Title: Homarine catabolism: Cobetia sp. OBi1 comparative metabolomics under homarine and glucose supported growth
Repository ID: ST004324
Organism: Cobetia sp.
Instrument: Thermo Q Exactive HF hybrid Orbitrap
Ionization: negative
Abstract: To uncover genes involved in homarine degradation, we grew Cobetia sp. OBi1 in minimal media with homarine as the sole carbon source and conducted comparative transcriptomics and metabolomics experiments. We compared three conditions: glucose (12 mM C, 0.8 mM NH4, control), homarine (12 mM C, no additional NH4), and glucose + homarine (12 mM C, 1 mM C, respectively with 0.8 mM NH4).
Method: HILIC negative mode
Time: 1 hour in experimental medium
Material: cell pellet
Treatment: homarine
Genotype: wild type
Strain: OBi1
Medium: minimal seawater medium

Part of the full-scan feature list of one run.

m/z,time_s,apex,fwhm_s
212.874,758,5.0e4,45
123.019,758,4.9e4,40
283.629,758,4.0e4,93
195.939,758,3.4e4,66
351.042,758,3.3e4,16
124.001,758,3.1e4,25
120.030,758,3.1e4,21
152.035,758,2.9e4,17
141.030,758,2.9e4,19
239.105,758,2.7e4,10
229.012,759,1.1e5,18
139.975,759,3.8e4,72
61.027,759,3.5e4,17
111.008,759,3.2e4,13
93.000,759,3.2e4,48
311.169,759,3.0e4,43
452.990,759,2.9e4,13
426.023,760,1.6e5,16
184.937,760,4.3e4,37
214.833,760,3.8e4,19
121.029,761,2.3e5,14
90.970,761,2.1e5,25
103.003,761,1.7e5,14
157.011,761,8.3e4,59
84.990,761,4.0e4,21
98.973,761,3.7e4,17
61.009,761,2.9e4,14
423.030,761,2.6e4,17
82.005,762,5.4e4,7
61.010,762,3.9e4,8
159.011,762,3.5e4,21
181.014,762,2.9e4,12
322.045,763,8.1e4,12
103.014,763,4.1e4,36
157.051,764,2.5e5,9
105.045,764,2.5e5,32
159.067,764,2.2e5,17
90.009,764,1.9e5,26
175.062,764,1.5e5,26
186.078,764,1.5e5,17
147.067,764,1.4e5,26
198.078,764,1.2e5,17
116.024,764,1.1e5,13
96.056,764,9.9e4,59
172.062,764,9.0e4,26
202.073,764,8.6e4,9
119.024,764,7.9e4,25
100.003,764,7.4e4,57
89.013,764,6.8e4,35
184.062,764,6.6e4,31
164.046,764,6.4e4,12
107.037,764,6.4e4,19
201.078,764,5.8e4,25
183.067,764,5.7e4,21
225.089,764,5.2e4,36
135.067,764,5.1e4,26
185.083,764,5.0e4,11
156.056,764,4.9e4,24
200.094,764,4.6e4,24
196.062,764,4.0e4,34
92.032,764,3.9e4,17
216.922,764,3.9e4,27
227.457,764,3.9e4,27
159.030,764,3.8e4,53
169.051,764,3.3e4,56
172.070,764,3.3e4,14
203.093,764,3.2e4,14
211.074,764,3.0e4,15
191.057,764,3.0e4,11
246.930,764,2.7e4,9
212.134,765,4.5e4,13
300.905,765,4.5e4,32
61.027,765,4.0e4,47
126.030,765,2.9e4,25
99.044,765,2.7e4,28
178.062,767,3.5e4,20
185.010,767,2.8e4,43
61.017,768,4.9e4,5
108.039,768,4.8e4,29
160.062,768,4.3e4,19
125.071,768,3.4e4,8
167.057,768,3.0e4,28
227.202,768,2.9e4,22
122.035,769,2.1e5,16
81.045,769,2.0e5,56
111.055,769,2.0e5,92
66.009,769,1.7e5,4
107.024,769,1.6e5,39
110.035,769,1.6e5,29
76.987,769,1.5e5,5
124.051,769,1.5e5,26
89.023,769,1.4e5,23
108.019,769,1.3e5,17
65.997,769,1.1e5,22
121.040,769,1.0e5,30
69.008,769,8.2e4,13
134.071,769,6.0e4,23
161.083,769,5.3e4,33
104.024,769,4.8e4,24
135.030,769,4.4e4,25
94.040,769,3.1e4,23
78.972,769,2.6e4,10
240.547,770,4.8e4,5
258.039,770,4.0e4,17
389.169,770,3.7e4,11
121.059,770,2.6e4,15
61.004,772,4.5e4,28
176.929,772,3.4e4,40
74.993,774,1.1e5,41
147.056,774,2.8e4,16
170.046,774,2.6e4,9
482.103,775,2.1e5,16
180.958,775,4.7e4,61
504.085,775,4.3e4,14
126.904,776,7.9e4,10
256.991,776,4.1e4,16
151.051,776,3.2e4,25
152.986,776,3.0e4,14
122.035,778,1.9e5,6
149.046,778,9.5e4,26
127.050,778,4.8e4,58
140.046,778,4.6e4,40
174.067,778,3.9e4,14
182.931,778,2.6e4,52
136.948,778,2.6e4,58
91.039,779,3.6e4,90
246.110,780,1.1e5,12
678.096,780,4.5e4,9
152.035,780,3.0e4,19
246.930,780,3.0e4,38
93.020,780,3.0e4,8
289.034,781,2.5e5,16
338.544,781,3.1e4,9
90.970,782,2.1e5,17
204.913,782,4.4e4,80
110.024,782,4.0e4,30
61.036,782,4.0e4,25
132.020,782,2.7e4,22
244.906,783,2.8e4,56
85.040,784,2.9e4,18
116.034,786,4.6e4,31
193.073,786,2.9e4,13
144.975,787,1.2e5,135
154.087,787,2.7e4,22
282.021,788,6.5e4,10
103.998,789,1.1e5,124
126.904,789,8.8e4,10
587.030,789,5.1e4,9
470.563,789,2.7e4,12
188.939,790,8.7e4,77
293.176,790,5.3e4,59
114.019,792,1.1e5,45
122.967,792,8.7e4,83
94.992,792,6.0e4,54
227.458,792,3.9e4,54
95.007,793,4.5e4,9
203.093,793,3.7e4,22
111.008,793,3.3e4,47
212.134,793,2.9e4,5
185.010,793,2.9e4,21
151.062,793,2.7e4,21
178.934,793,2.7e4,77
322.886,793,2.6e4,19
114.055,793,2.6e4,37
61.009,793,2.6e4,22
425.082,794,7.7e4,12
61.017,794,5.7e4,14
178.903,794,4.9e4,33
191.057,794,3.1e4,50
118.040,795,2.1e5,12
137.035,795,9.4e4,53
144.056,795,8.1e4,13
160.051,795,6.9e4,10
135.055,795,5.5e4,14
158.046,795,4.4e4,9
156.056,795,3.2e4,15
196.062,795,3.1e4,6
163.062,796,2.7e5,13
130.040,796,2.7e5,12
121.051,796,2.5e5,12
95.024,796,2.5e5,22
122.035,796,2.3e5,13
123.055,796,2.3e5,73
171.067,796,2.2e5,16
110.035,796,2.0e5,24
99.019,796,2.0e5,81
66.009,796,2.0e5,4
150.067,796,1.9e5,13
93.008,796,1.7e5,12
90.009,796,1.7e5,10
138.066,796,1.6e5,10
76.003,796,1.6e5,9
162.067,796,1.3e5,13
121.040,796,1.2e5,8
173.083,796,1.1e5,5
189.078,796,1.1e5,12
125.035,796,1.1e5,14
177.078,796,1.0e5,13
111.019,796,9.7e4,95
67.029,796,9.0e4,68
134.072,796,8.8e4,6
146.072,796,8.6e4,21
152.046,796,8.4e4,6
190.073,796,7.7e4,11
84.019,796,7.5e4,9
216.089,796,7.4e4,8
187.062,796,7.3e4,33
202.073,796,7.1e4,9
108.056,796,7.0e4,12
120.019,796,6.9e4,11
173.046,796,6.5e4,10
94.029,796,6.5e4,24
150.030,796,5.8e4,12
166.062,796,5.6e4,11
146.035,796,5.5e4,20
139.051,796,5.4e4,17
210.079,796,5.3e4,24
94.004,796,5.2e4,10
188.057,796,5.1e4,5
138.030,796,4.9e4,12
162.078,796,4.8e4,19
204.089,796,4.7e4,12
119.061,796,4.5e4,11
174.078,796,4.4e4,8
193.073,796,4.4e4,6
98.035,796,4.4e4,54
243.100,796,4.0e4,9
228.089,796,3.9e4,12
205.073,796,3.7e4,8
158.072,796,3.7e4,54
178.062,796,3.4e4,14
222.915,796,3.0e4,75
94.040,796,3.0e4,10
127.014,796,2.8e4,55
115.050,796,2.8e4,39
166.957,797,1.0e5,79
96.008,797,8.7e4,82
228.932,797,6.9e4,80
164.082,797,4.2e4,14
112.003,797,3.4e4,16
93.020,798,4.4e4,22
212.131,800,4.6e4,34
366.040,800,2.7e4,6
140.965,802,4.7e4,77
362.051,802,4.1e4,15
61.027,804,3.3e4,22
411.000,804,2.6e4,8
183.014,805,3.8e4,15
80.916,806,2.6e5,4
78.918,806,2.3e5,4
122.035,806,1.6e5,5
61.002,806,9.8e4,9
215.033,806,5.6e4,8
134.894,806,4.8e4,10
174.078,806,3.0e4,15
205.073,806,2.6e4,10
108.019,807,9.0e4,6
200.986,807,6.6e4,15
173.987,808,5.3e4,10
94.996,808,4.1e4,61
153.980,808,3.7e4,9
94.004,808,3.6e4,17
149.008,809,1.7e5,25
74.993,809,1.1e5,51
174.946,809,5.3e4,40
389.018,809,5.2e4,21
297.071,809,5.2e4,11
193.973,809,4.9e4,12
276.932,809,4.1e4,70
79.956,809,3.6e4,14
170.987,810,3.7e4,9
137.040,810,3.6e4,13
358.881,811,3.6e4,74
160.062,811,3.3e4,18
137.046,811,3.1e4,14
117.928,813,6.5e4,60
120.993,813,3.5e4,34
158.943,815,2.8e4,32
78.958,817,1.0e5,49
298.914,817,4.4e4,53
198.954,818,5.7e4,12
189.088,818,2.7e4,13
90.970,819,2.1e5,14
402.995,819,9.9e4,14
61.036,819,4.1e4,23
221.155,819,3.2e4,14
196.929,819,2.8e4,47
105.045,820,1.7e5,17
126.904,820,1.2e5,7
336.899,820,5.5e4,59
158.046,820,4.0e4,20
118.951,820,3.1e4,14
267.073,820,3.1e4,8
200.094,820,3.0e4,18
94.995,820,3.0e4,28
320.896,820,2.8e4,31
61.005,821,2.9e4,10
94.996,822,3.2e4,12
258.922,824,5.0e4,43
224.906,824,4.3e4,7
93.020,824,3.1e4,4
98.955,825,1.9e5,4
158.934,825,1.1e5,6
272.884,825,7.5e4,29
274.897,825,3.2e4,4
205.035,827,1.2e5,13
61.017,827,4.6e4,8
134.915,827,4.5e4,5
184.985,828,8.1e4,4
99.925,828,5.0e4,10
409.001,829,1.5e5,5
300.980,829,4.0e4,5
138.984,830,7.0e4,5
346.872,830,6.0e4,7
238.945,832,1.6e5,5
213.073,833,2.5e5,12
214.081,835,1.5e5,35
412.845,836,2.2e5,15
195.631,836,2.2e5,13
435.920,837,2.4e5,6
314.865,838,2.5e5,14
194.876,839,1.9e5,15
249.977,839,2.4e5,23
87.008,839,2.2e5,10
125.899,840,2.6e5,27
339.904,843,1.9e5,17
111.055,844,2.1e5,14
87.019,847,2.2e5,35
117.018,847,1.7e5,7
236.884,847,1.6e5,10
232.883,847,1.0e5,7
259.840,849,2.2e5,16
196.885,851,1.7e5,16
76.003,851,1.3e5,6
138.066,851,1.1e5,10
93.008,851,9.1e4,10
172.062,851,7.3e4,7
134.071,851,6.2e4,11
157.011,851,5.9e4,38
131.036,852,2.0e5,7
90.009,852,1.7e5,6
157.051,852,1.5e5,4
175.062,852,1.3e5,6
159.067,852,1.3e5,10
133.051,852,1.3e5,28
138.984,852,1.2e5,11
107.933,852,9.2e4,24
61.017,852,9.1e4,9
149.046,853,7.1e4,10
87.044,854,1.6e5,155
61.009,854,4.7e4,8
97.040,855,1.4e5,16
120.937,855,3.7e4,32
283.629,855,3.2e4,11
288.988,856,9.5e4,5
175.937,856,5.2e4,10
140.977,856,5.0e4,8
212.989,856,3.9e4,9
684.971,856,3.6e4,8
294.994,857,2.3e5,8
409.002,857,1.6e5,11
264.943,857,1.0e5,7
528.951,857,6.7e4,11
218.944,857,5.8e4,6
648.900,857,2.7e4,8
166.974,858,7.9e4,9
293.998,858,6.8e4,7
111.008,860,2.7e5,10
252.915,860,2.2e5,7
78.958,860,9.9e4,66
372.971,860,6.9e4,6
271.925,860,5.8e4,7
492.880,860,4.7e4,8
149.008,860,4.6e4,17
184.985,860,4.2e4,21
277.024,860,3.2e4,8
253.914,860,3.1e4,5
336.859,861,1.1e5,12
272.922,861,4.3e4,4
456.809,861,3.7e4,8
452.877,861,3.5e4,10
195.992,861,3.3e4,19
129.038,861,2.8e4,9
214.833,861,2.7e4,21
348.903,862,6.2e4,19
358.841,862,2.7e4,25
174.067,862,2.6e4,17
238.891,863,9.1e4,23
260.874,863,4.3e4,22
174.908,864,2.7e4,33
219.958,865,3.4e4,12
78.966,865,2.7e4,21
114.935,866,2.2e5,13
90.970,866,1.9e5,26
158.934,866,1.5e5,37
90.009,868,1.2e5,11
235.954,868,6.8e4,83
94.004,868,3.7e4,10
216.919,868,2.6e4,28
148.051,869,1.8e5,18
